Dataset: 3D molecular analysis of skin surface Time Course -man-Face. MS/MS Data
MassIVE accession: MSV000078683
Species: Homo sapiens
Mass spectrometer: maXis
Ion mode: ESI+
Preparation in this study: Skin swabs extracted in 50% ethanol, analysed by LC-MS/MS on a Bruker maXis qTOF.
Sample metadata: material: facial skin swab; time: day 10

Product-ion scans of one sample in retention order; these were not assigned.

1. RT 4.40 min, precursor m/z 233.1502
146.0819: 11; 150.0975: 14; 174.1035: 9; 186.0756: 15; 190.9231: 10; 212.9559: 19; 217.1618: 12; 222.1201: 5; 228.9196: 7; 231.1231: 12; 233.1526: 100

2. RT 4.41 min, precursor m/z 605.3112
125.0982: 36; 126.1243: 30; 203.0535: 28; 218.1395: 26; 227.1254: 36; 229.0641: 33; 245.0643: 31; 264.9048: 40; 267.0992: 32; 288.2617: 31; 296.1238: 32; 315.2010: 25; 337.2477: 27; 347.0846: 28; 349.2014: 26; 377.1809: 27; 392.2291: 28; 400.8810: 39; 407.2249: 41; 415.1727: 28; 434.8666: 39; 436.1750: 27; 458.1682: 42; 477.1916: 27; 529.2736: 32; 542.9369: 27; 582.8266: 33; 605.3163: 100

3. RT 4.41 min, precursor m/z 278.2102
133.0950: 41; 149.0241: 38; 169.1185: 42; 183.1712: 37; 194.0350: 33; 195.1344: 37; 197.0240: 37; 203.1017: 28; 203.1414: 50; 203.2152: 11; 211.9811: 39; 219.1431: 30; 219.1769: 39; 220.1785: 39; 231.1383: 33; 261.1865: 100; 263.7658: 21; 278.2118: 36

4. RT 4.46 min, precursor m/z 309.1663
121.1014: 21; 148.0708: 8; 151.1406: 23; 178.0916: 15; 188.9592: 18; 195.0678: 13; 207.1122: 23; 222.9544: 8; 233.1610: 19; 235.1497: 16; 238.0765: 14; 243.1054: 14; 257.1491: 23; 262.2169: 23; 263.1165: 12; 263.1973: 13; 270.8923: 11; 271.2593: 21; 272.0499: 7; 273.0323: 11; 275.1874: 14; 287.0533: 10; 290.2182: 20; 291.2091: 18; 292.2323: 13; 307.1397: 16; 307.1876: 27; 309.1646: 100

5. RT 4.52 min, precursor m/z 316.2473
108.9906: 11; 122.0691: 13; 149.0582: 11; 158.1368: 13; 165.8395: 8; 173.1330: 10; 183.0390: 11; 234.1190: 13; 246.1308: 8; 248.8297: 6; 250.1721: 3; 257.1776: 24; 258.1808: 9; 266.1857: 13; 270.9117: 8; 283.1680: 6; 298.1950: 10; 299.1623: 9; 314.2080: 8; 316.2491: 100

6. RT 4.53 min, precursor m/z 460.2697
112.0222: 92; 119.0838: 64; 139.0833: 50; 163.8973: 63; 165.0919: 44; 207.0977: 42; 210.1968: 44; 241.9304: 66; 299.1520: 45; 319.2234: 47; 321.2269: 45; 324.1102: 55; 347.3068: 70; 348.1159: 56; 373.1867: 48; 383.2619: 78; 389.1798: 63; 401.1995: 58; 405.2480: 47; 414.8844: 97; 423.2940: 58; 432.2471: 41; 443.2276: 56; 443.2653: 80; 444.6576: 44; 457.3970: 45; 458.2524: 52; 460.2742: 100

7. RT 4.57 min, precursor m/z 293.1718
87.0909: 11; 91.0637: 15; 109.0633: 11; 111.0406: 13; 123.0426: 36; 132.0804: 12; 141.0572: 11; 147.0746: 14; 151.0734: 13; 158.9702: 13; 159.9666: 13; 165.0878: 33; 170.0021: 13; 171.0938: 13; 177.0882: 43; 183.0965: 32; 203.0959: 10; 208.8687: 12; 215.1455: 14; 233.1546: 14; 235.1299: 71; 245.1015: 13; 251.1206: 10; 259.1795: 12; 266.1532: 13; 274.2041: 14; 275.1904: 11; 293.1735: 100

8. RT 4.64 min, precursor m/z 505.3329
144.0920: 6; 153.0722: 9; 192.9109: 12; 196.1114: 9; 217.1293: 8; 218.9485: 11; 225.1468: 13; 251.1742: 10; 275.1574: 11; 313.1963: 7; 314.2010: 8; 337.2474: 6; 352.1305: 10; 373.2021: 7; 374.2217: 10; 379.2166: 7; 398.1040: 7; 399.8293: 8; 457.1502: 6; 458.1550: 10; 483.0437: 8; 487.2390: 7; 496.7923: 14; 500.9888: 9; 502.2860: 10; 503.3259: 10; 503.6072: 12; 505.3327: 100

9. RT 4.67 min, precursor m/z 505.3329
91.0656: 32; 110.1094: 25; 236.1457: 20; 250.1975: 25; 277.1387: 25; 277.2216: 31; 297.0801: 25; 304.1611: 27; 313.2001: 28; 328.8105: 23; 335.0364: 36; 345.2405: 22; 367.2246: 24; 377.1075: 34; 404.2474: 40; 416.2318: 27; 428.1112: 30; 437.2314: 21; 438.1766: 24; 461.2534: 32; 461.8734: 32; 487.3536: 32; 502.2195: 21; 503.2548: 21; 503.3069: 29; 503.3255: 19; 503.3364: 26; 505.3328: 100

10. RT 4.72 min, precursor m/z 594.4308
190.9781: 31; 207.0950: 35; 231.9044: 33; 239.9472: 28; 245.1671: 33; 246.2309: 24; 248.1648: 22; 250.1503: 22; 259.1317: 29; 275.1345: 22; 293.1697: 47; 294.1816: 29; 297.0183: 26; 302.2584: 30; 321.1718: 31; 324.2524: 100; 325.2546: 36; 327.2532: 27; 346.8547: 25; 368.3582: 26; 419.2216: 23; 421.2126: 24; 447.2302: 28; 459.1272: 30; 546.7649: 23; 550.1489: 24; 577.2900: 25; 585.1111: 24

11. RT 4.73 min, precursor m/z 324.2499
120.9197: 15; 194.1183: 23; 217.1296: 27; 220.0486: 20; 223.0585: 32; 243.2327: 22; 249.1347: 16; 251.0736: 21; 267.2685: 24; 279.2036: 13; 285.2739: 13; 295.1247: 18; 305.2050: 18; 316.2615: 20; 318.9146: 22; 322.1786: 28; 322.2077: 24; 322.2357: 23; 324.2481: 100

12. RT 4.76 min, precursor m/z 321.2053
111.0637: 11; 113.1161: 17; 121.0422: 27; 147.1181: 26; 205.2345: 35; 211.1271: 21; 213.0837: 28; 227.0923: 20; 229.0761: 9; 261.0286: 32; 261.1154: 25; 262.1874: 15; 263.1196: 25; 263.2520: 12; 272.9270: 19; 274.2106: 32; 277.8913: 21; 285.2216: 25; 287.1678: 26; 294.7587: 7; 297.0732: 7; 300.9207: 11; 319.1490: 20; 319.1852: 48; 319.2379: 30; 321.2057: 100

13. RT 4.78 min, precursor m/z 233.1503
105.0580: 9; 121.0202: 11; 133.9719: 14; 186.1351: 17; 187.1357: 10; 191.1236: 19; 195.0730: 15; 200.1273: 19; 202.1326: 12; 211.1240: 11; 217.1527: 14; 231.0805: 9; 231.1259: 12; 233.1514: 100

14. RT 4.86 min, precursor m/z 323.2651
105.0540: 10; 111.9422: 14; 176.0601: 12; 185.1237: 12; 187.1031: 15; 191.0440: 19; 206.1393: 11; 212.8890: 12; 213.1940: 12; 230.0470: 6; 236.2097: 14; 262.2123: 60; 263.2197: 12; 264.2216: 10; 265.2514: 9; 280.2118: 12; 283.1781: 12; 285.2954: 11; 289.1813: 12; 292.3273: 14; 294.9671: 13; 301.1485: 12; 305.1823: 15; 308.2356: 8; 321.1036: 12; 321.2092: 19; 321.2893: 9; 323.2654: 100

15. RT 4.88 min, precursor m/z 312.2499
77.9355: 54; 85.9874: 64; 91.0522: 44; 105.0703: 50; 124.9957: 53; 125.0936: 54; 135.1216: 67; 145.0708: 64; 189.1039: 43; 192.8334: 64; 194.1954: 68; 231.2106: 54; 245.0734: 100; 246.0901: 49; 247.7571: 46; 249.2128: 51; 252.2288: 51; 259.1955: 49; 269.2076: 64; 277.2113: 44; 283.1110: 54; 293.1751: 47; 299.2036: 47; 310.0202: 49; 310.1954: 67; 310.2193: 54; 310.2710: 100; 312.2498: 61

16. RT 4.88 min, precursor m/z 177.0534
93.0323: 40; 109.0986: 46; 121.0290: 18; 122.0295: 33; 149.0232: 100

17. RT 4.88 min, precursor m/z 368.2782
95.0900: 48; 96.0804: 33; 125.0981: 35; 134.1010: 25; 141.0217: 45; 154.0859: 25; 177.1153: 28; 183.1063: 30; 195.0870: 36; 198.1036: 36; 220.1310: 27; 224.0908: 26; 248.2429: 27; 250.1847: 25; 291.9019: 30; 300.2028: 23; 308.2530: 25; 309.1342: 25; 318.0403: 36; 331.1819: 23; 346.2393: 25; 350.2680: 100; 351.1675: 37; 351.2626: 28; 351.2849: 27; 354.0227: 26; 365.2626: 29; 366.2838: 28

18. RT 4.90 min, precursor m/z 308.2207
91.0541: 23; 119.0837: 11; 123.0363: 15; 151.8580: 10; 190.1700: 13; 201.1207: 15; 212.0068: 13; 214.0373: 14; 229.1421: 11; 236.2707: 16; 267.1052: 12; 267.1735: 7; 289.1911: 13; 290.8961: 13; 291.2085: 9; 292.1909: 11; 293.9081: 9; 294.2835: 8; 306.2163: 11; 308.2198: 100

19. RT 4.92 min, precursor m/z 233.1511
74.9357: 9; 87.9120: 7; 89.9257: 8; 93.9677: 6; 111.0427: 10; 123.1137: 12; 135.0476: 8; 149.0993: 7; 153.1609: 7; 153.1954: 10; 154.0390: 10; 155.0361: 12; 174.9026: 15; 175.1124: 8; 179.0622: 9; 189.1368: 13; 193.0989: 9; 193.7688: 7; 202.1213: 9; 203.1242: 7; 213.0748: 8; 213.1516: 8; 214.1686: 6; 216.1801: 11; 219.0899: 9; 219.2431: 7; 231.0594: 9; 233.1509: 100

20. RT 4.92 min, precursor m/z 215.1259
91.0522: 53; 105.0547: 38; 129.0467: 100; 175.0024: 83; 189.0164: 75; 189.0985: 83; 199.0067: 45; 209.0844: 70

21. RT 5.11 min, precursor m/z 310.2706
86.9127: 10; 93.0093: 9; 132.0941: 8; 139.1067: 6; 151.1085: 7; 157.0798: 8; 180.1237: 2; 181.8481: 3; 194.1207: 6; 199.0993: 5; 211.0922: 8; 219.1310: 9; 230.1948: 6; 235.1250: 9; 241.9551: 9; 247.2498: 7; 249.1688: 5; 259.1922: 8; 263.0871: 5; 275.2002: 5; 277.1317: 6; 291.0694: 6; 291.1875: 8; 293.1989: 5; 305.2899: 8; 308.2110: 8; 308.3054: 4; 310.2702: 100

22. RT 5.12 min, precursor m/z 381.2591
110.0654: 14; 127.1140: 11; 148.9899: 12; 151.0645: 10; 160.0043: 10; 171.1302: 10; 172.9733: 8; 239.0907: 12; 285.1678: 16; 295.0250: 17; 311.1855: 11; 314.2114: 16; 323.2399: 6; 339.1066: 11; 346.2689: 12; 355.2408: 12; 362.7602: 12; 363.3290: 8; 364.2477: 8; 365.2474: 3; 378.2596: 10; 378.4222: 5; 379.1699: 12; 379.2451: 30; 379.3046: 9; 379.7204: 3; 381.2604: 100

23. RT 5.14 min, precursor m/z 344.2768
115.0952: 4; 150.8712: 4; 155.1103: 6; 161.0204: 8; 193.0545: 10; 195.7768: 3; 209.1418: 8; 233.1670: 9; 240.2245: 9; 240.9406: 3; 241.0487: 3; 241.0920: 4; 246.1587: 11; 285.2086: 15; 287.2010: 9; 297.1893: 8; 301.2121: 10; 304.9281: 4; 308.2597: 7; 314.1724: 5; 324.2603: 6; 325.2180: 6; 325.2754: 8; 327.1806: 8; 327.2238: 9; 341.2795: 13; 341.9895: 7; 344.2784: 100

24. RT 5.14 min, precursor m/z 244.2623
97.0838: 8; 105.0722: 2; 109.0632: 7; 135.0475: 6; 182.2319: 7; 197.1521: 6; 205.1344: 8; 207.1719: 6; 214.0985: 5; 226.1841: 8; 226.2679: 7; 227.2479: 4; 229.1812: 8; 229.2143: 5; 242.1283: 7; 242.1748: 3; 242.2835: 5; 244.2611: 100

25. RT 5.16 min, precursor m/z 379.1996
119.0490: 15; 149.0069: 12; 175.1105: 18; 193.0351: 17; 278.3357: 8; 280.1582: 12; 293.1681: 13; 297.2340: 11; 297.9378: 13; 301.3486: 16; 308.9171: 15; 314.2113: 13; 319.1485: 11; 333.1950: 17; 335.1233: 11; 342.3062: 11; 346.2539: 12; 347.1841: 14; 361.2377: 11; 363.2188: 6; 364.2475: 16; 375.1075: 14; 375.7515: 6; 376.3381: 14; 376.8634: 10; 377.1919: 8; 377.2317: 11; 379.1976: 100

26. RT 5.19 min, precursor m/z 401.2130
111.0490: 5; 126.0594: 5; 129.0625: 6; 147.0721: 5; 171.0391: 5; 171.1328: 4; 172.1367: 5; 189.1700: 4; 259.2468: 5; 265.1638: 5; 270.2340: 3; 271.9741: 5; 287.1507: 4; 319.0457: 4; 331.2291: 3; 336.2758: 3; 353.2144: 4; 364.2212: 4; 365.2800: 3; 369.2523: 5; 383.2954: 6; 384.1430: 3; 386.2367: 4; 387.1917: 3; 390.2485: 6; 399.2130: 6; 399.3082: 3; 401.2145: 100

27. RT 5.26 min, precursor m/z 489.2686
146.0529: 11; 148.0005: 13; 207.0977: 9; 222.9007: 9; 225.1439: 10; 231.1048: 7; 232.1226: 10; 239.1831: 9; 267.0275: 13; 267.1478: 8; 287.1238: 9; 309.1693: 8; 311.1813: 8; 348.8479: 9; 352.2912: 9; 352.9078: 8; 355.1398: 9; 356.2128: 11; 369.1530: 14; 369.2256: 11; 402.7279: 15; 403.2433: 9; 421.2206: 9; 427.0574: 9; 467.2138: 11; 486.7535: 11; 487.3533: 10; 489.2657: 100

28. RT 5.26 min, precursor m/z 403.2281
121.0400: 33; 128.0606: 54; 189.1122: 62; 195.0898: 41; 202.0167: 62; 211.0923: 41; 229.1122: 36; 265.0051: 33; 287.1474: 30; 288.2817: 61; 288.9313: 46; 289.1339: 29; 301.1313: 38; 305.1753: 57; 311.1813: 61; 317.1608: 61; 321.2394: 39; 333.2026: 37; 339.0885: 55; 340.1999: 54; 385.2361: 36; 387.2976: 49; 389.2349: 37; 400.7572: 67; 401.2105: 49; 401.2505: 68; 401.3198: 46; 401.7181: 100

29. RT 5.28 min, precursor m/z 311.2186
179.1449: 17; 187.1113: 14; 253.2573: 18; 262.2615: 18; 268.1246: 19; 270.8790: 9; 271.1641: 4; 276.2778: 3; 276.7776: 10; 291.1988: 13; 294.2054: 19; 297.7767: 8; 306.3273: 14; 307.7292: 19; 309.1213: 21; 309.1484: 29; 309.2079: 25; 309.3024: 18; 311.2174: 100

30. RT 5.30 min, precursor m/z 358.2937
82.0670: 7; 112.8940: 8; 152.1478: 8; 169.1935: 7; 174.0930: 7; 175.1081: 11; 181.1538: 10; 185.0616: 7; 202.0847: 7; 215.2010: 9; 216.2008: 9; 237.1683: 9; 263.1197: 8; 263.2391: 9; 280.1487: 8; 299.2200: 11; 300.2244: 8; 303.2280: 7; 305.7250: 11; 322.1962: 8; 333.1918: 8; 338.2718: 10; 339.6973: 12; 341.2728: 11; 344.9557: 13; 355.2337: 8; 356.2749: 14; 358.2943: 100

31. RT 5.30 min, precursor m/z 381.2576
119.0861: 9; 142.9381: 14; 158.9614: 9; 166.9616: 19; 179.0996: 14; 198.1850: 9; 215.1981: 13; 219.0429: 18; 229.1545: 13; 259.0355: 17; 269.7343: 12; 275.1938: 9; 293.1617: 11; 311.1955: 19; 321.2074: 14; 331.1388: 18; 335.1820: 11; 344.2538: 16; 347.1884: 12; 353.1585: 15; 358.2033: 10; 362.3020: 15; 366.1193: 18; 372.3377: 17; 376.7674: 11; 379.2009: 17; 379.2943: 22; 381.2609: 100

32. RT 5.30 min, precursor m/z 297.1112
105.0642: 14; 107.0236: 11; 142.9380: 16; 145.0949: 15; 149.1335: 20; 174.1376: 13; 181.9046: 13; 185.0778: 5; 214.9121: 14; 226.9454: 15; 227.0563: 20; 227.1013: 19; 231.0807: 16; 239.1309: 14; 239.2417: 18; 250.9315: 11; 257.2352: 31; 258.2513: 9; 260.2060: 18; 271.1248: 13; 279.2279: 18; 280.2621: 44; 281.2672: 23; 282.2847: 20; 283.9458: 12; 284.3349: 11; 295.1877: 12; 297.1089: 100

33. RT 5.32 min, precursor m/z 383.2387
193.1543: 4; 227.9809: 6; 235.1251: 4; 236.0538: 4; 238.1346: 5; 249.1470: 6; 250.0777: 4; 250.1501: 5; 271.1673: 7; 272.1317: 6; 276.1785: 4; 287.3565: 6; 291.2020: 6; 298.1133: 5; 300.1857: 7; 300.9655: 4; 313.1771: 4; 314.3033: 5; 315.2320: 5; 321.1930: 5; 348.2199: 4; 348.2868: 4; 349.1862: 5; 354.7348: 6; 363.9365: 5; 380.2890: 5; 381.2552: 25; 383.2397: 100

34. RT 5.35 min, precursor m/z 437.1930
95.0551: 10; 121.0422: 10; 138.1553: 10; 154.0934: 11; 209.1109: 15; 231.0745: 9; 246.2276: 10; 249.1406: 10; 250.1690: 11; 260.9030: 10; 277.1318: 10; 278.1566: 10; 299.1933: 9; 308.2740: 10; 319.2234: 12; 322.8609: 10; 326.2564: 9; 337.1268: 13; 338.1947: 10; 342.1335: 11; 369.1981: 11; 371.8806: 11; 382.0239: 11; 394.1783: 9; 417.2594: 9; 434.3185: 13; 435.2848: 26; 437.1910: 100

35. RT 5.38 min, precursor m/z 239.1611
122.0120: 10; 137.1256: 9; 141.1258: 15; 179.9822: 4; 185.8149: 16; 199.9765: 14; 204.1808: 11; 219.1783: 10; 219.2077: 14; 220.0483: 14; 221.1895: 14; 222.1881: 14; 223.1979: 14; 228.0980: 15; 235.8581: 18; 236.9291: 3; 237.1449: 15; 237.2233: 10; 239.1610: 100

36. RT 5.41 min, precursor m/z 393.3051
93.0457: 12; 124.0895: 15; 125.0069: 2; 207.0920: 12; 234.9451: 8; 257.1171: 13; 264.1602: 10; 265.1024: 9; 290.2451: 26; 302.9681: 10; 303.2418: 12; 313.1471: 6; 320.2485: 9; 327.1523: 8; 335.2220: 10; 349.3091: 12; 351.1789: 10; 355.1848: 7; 361.7755: 8; 372.1917: 15; 373.2022: 9; 374.2744: 15; 377.2271: 8; 391.2125: 19; 391.2559: 13; 391.3071: 12; 393.3078: 100

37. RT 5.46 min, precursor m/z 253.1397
135.0477: 16; 155.0114: 16; 167.1442: 17; 173.1410: 20; 199.1725: 16; 201.1605: 13; 209.1422: 18; 212.8687: 5; 219.2079: 7; 235.0913: 15; 237.1836: 14; 251.1555: 20; 251.2012: 15; 253.1422: 100

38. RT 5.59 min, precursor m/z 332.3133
85.9451: 7; 120.9526: 7; 143.9799: 5; 145.0590: 7; 149.0567: 14; 160.1985: 6; 170.1243: 10; 203.1841: 4; 223.1893: 7; 240.9041: 5; 250.1662: 2; 264.1087: 3; 268.2911: 6; 274.7815: 7; 276.1987: 3; 284.1808: 7; 296.2944: 8; 306.8468: 7; 314.1767: 4; 314.3069: 22; 315.3060: 9; 322.9221: 5; 326.2964: 4; 330.2161: 3; 330.2414: 7; 330.3050: 5; 332.3169: 100

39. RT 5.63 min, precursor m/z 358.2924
78.9120: 14; 95.0842: 18; 104.0670: 21; 106.9865: 14; 122.0824: 20; 169.1236: 21; 171.1329: 14; 175.1081: 17; 177.1318: 22; 193.1156: 21; 195.1427: 21; 201.1435: 19; 204.9837: 14; 215.0083: 13; 219.1754: 21; 227.0952: 22; 244.1739: 17; 245.1327: 17; 245.1545: 16; 257.1234: 18; 293.2204: 14; 321.1895: 15; 339.2571: 17; 340.2844: 21; 341.1219: 13; 341.2139: 14; 356.2359: 26; 358.2931: 100

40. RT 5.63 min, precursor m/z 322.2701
139.1514: 42; 161.1267: 46; 210.1911: 43; 211.0952: 45; 221.0297: 39; 221.1392: 29; 223.1742: 47; 265.2093: 55; 277.2181: 39; 305.1232: 25; 307.2720: 52; 320.1881: 35; 322.2660: 100

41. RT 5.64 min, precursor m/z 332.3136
93.0420: 24; 105.0296: 22; 106.0457: 16; 109.0987: 32; 119.0838: 25; 149.0581: 25; 150.0560: 23; 154.9371: 16; 160.0775: 17; 175.1081: 15; 221.1895: 14; 242.9315: 23; 252.2669: 20; 259.1252: 16; 275.7818: 12; 284.1939: 7; 284.3114: 13; 286.2780: 17; 291.0866: 5; 296.3018: 30; 297.2824: 20; 312.1230: 26; 314.2999: 80; 315.2073: 17; 315.2989: 18; 330.2903: 15; 330.3121: 22; 332.3122: 100

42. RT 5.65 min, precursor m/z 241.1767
105.0724: 22; 109.0989: 20; 119.0861: 18; 127.0783: 23; 155.0710: 23; 163.1568: 29; 166.1320: 15; 178.1607: 21; 179.1763: 20; 189.1671: 25; 195.1790: 16; 199.0603: 16; 203.1046: 12; 204.1875: 25; 208.1762: 22; 221.1828: 24; 223.1684: 19; 223.2055: 13; 225.1918: 22; 226.1845: 22; 236.9201: 17; 239.0893: 19; 239.1471: 27; 241.1740: 100

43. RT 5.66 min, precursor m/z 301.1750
134.9946: 13; 211.2082: 25; 215.1749: 15; 243.9657: 13; 248.8991: 12; 252.2724: 19; 259.8563: 25; 262.1714: 18; 263.1779: 20; 279.8124: 6; 282.2787: 100; 283.2800: 33; 283.3224: 15; 284.2923: 32; 285.1646: 10; 299.1213: 8; 299.1727: 18; 299.2037: 18; 299.2693: 5; 301.1772: 31

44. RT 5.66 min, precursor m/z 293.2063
76.0130: 100; 135.0755: 68; 183.1012: 64; 223.1298: 92; 226.9514: 76; 251.1177: 68; 251.1776: 72; 291.1208: 72; 291.1825: 82

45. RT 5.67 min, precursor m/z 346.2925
85.0433: 11; 135.1148: 24; 148.0781: 19; 159.0870: 14; 172.1343: 25; 179.0890: 21; 203.1216: 26; 204.8470: 20; 213.1215: 17; 242.1474: 30; 249.0875: 26; 250.2574: 14; 274.7286: 5; 285.2722: 23; 287.1847: 18; 289.1544: 29; 301.3111: 28; 304.2306: 16; 305.2138: 15; 328.2911: 23; 329.2919: 25; 344.1298: 42; 344.2871: 21; 344.3167: 20; 346.2939: 100

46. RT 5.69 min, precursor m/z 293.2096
136.9929: 94; 183.1039: 94; 188.9072: 55; 191.0111: 94; 195.1428: 62; 199.0659: 55; 233.1821: 89; 247.1219: 87; 265.1414: 55; 291.1140: 100; 291.1844: 77

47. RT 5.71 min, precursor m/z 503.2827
133.0225: 20; 177.1660: 24; 191.0993: 18; 214.1166: 18; 223.1240: 28; 227.0746: 11; 229.2030: 13; 271.1612: 12; 304.1718: 10; 305.2176: 25; 311.1294: 12; 319.1992: 17; 338.1112: 21; 346.2438: 13; 347.2000: 9; 364.2751: 13; 371.2215: 15; 381.3558: 13; 437.0821: 14; 437.1445: 26; 437.1861: 15; 443.0567: 17; 465.2292: 11; 489.3685: 11; 500.3752: 13; 501.2819: 37; 501.7741: 23; 503.2858: 100

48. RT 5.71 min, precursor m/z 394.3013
110.0693: 100; 143.0835: 43; 182.0821: 33; 233.0791: 41; 235.1316: 39; 245.2110: 11; 259.8918: 41; 267.1613: 34; 277.1523: 29; 310.1681: 26; 311.1311: 36; 311.1608: 47; 324.8279: 29; 325.1974: 32; 328.7531: 35; 329.2116: 36; 334.1412: 57; 335.2262: 45; 336.2401: 28; 342.2151: 30; 351.0974: 32; 357.2326: 38; 376.1848: 19; 378.3225: 25; 381.2703: 34; 391.2014: 26; 392.3123: 24; 394.3039: 50

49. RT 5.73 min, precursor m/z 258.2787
112.9956: 17; 173.0940: 18; 182.1384: 12; 198.9565: 19; 199.0716: 13; 200.1852: 2; 201.1805: 14; 211.2285: 6; 217.2558: 20; 217.8429: 5; 218.8722: 5; 219.1992: 17; 239.1804: 20; 240.2620: 9; 243.1582: 12; 249.1284: 20; 256.2578: 18; 256.3005: 13; 258.2780: 100

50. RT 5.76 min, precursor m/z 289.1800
119.0817: 77; 220.8641: 62; 220.9233: 57; 227.0594: 53; 233.1822: 68; 251.1681: 62; 262.1521: 93; 271.1314: 53; 272.1910: 75; 287.0295: 43; 287.1071: 100; 287.1880: 65; 287.3095: 72

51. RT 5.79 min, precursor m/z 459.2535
120.0633: 4; 189.0466: 4; 199.1697: 8; 200.1738: 4; 217.1177: 4; 239.0540: 5; 256.0205: 5; 296.0313: 4; 305.2242: 4; 312.2533: 3; 317.1597: 4; 318.0264: 4; 323.9170: 4; 355.1137: 3; 357.2434: 3; 393.1243: 5; 405.4527: 6; 413.2526: 3; 415.1523: 3; 426.7245: 4; 456.2955: 3; 456.9462: 3; 459.2557: 100
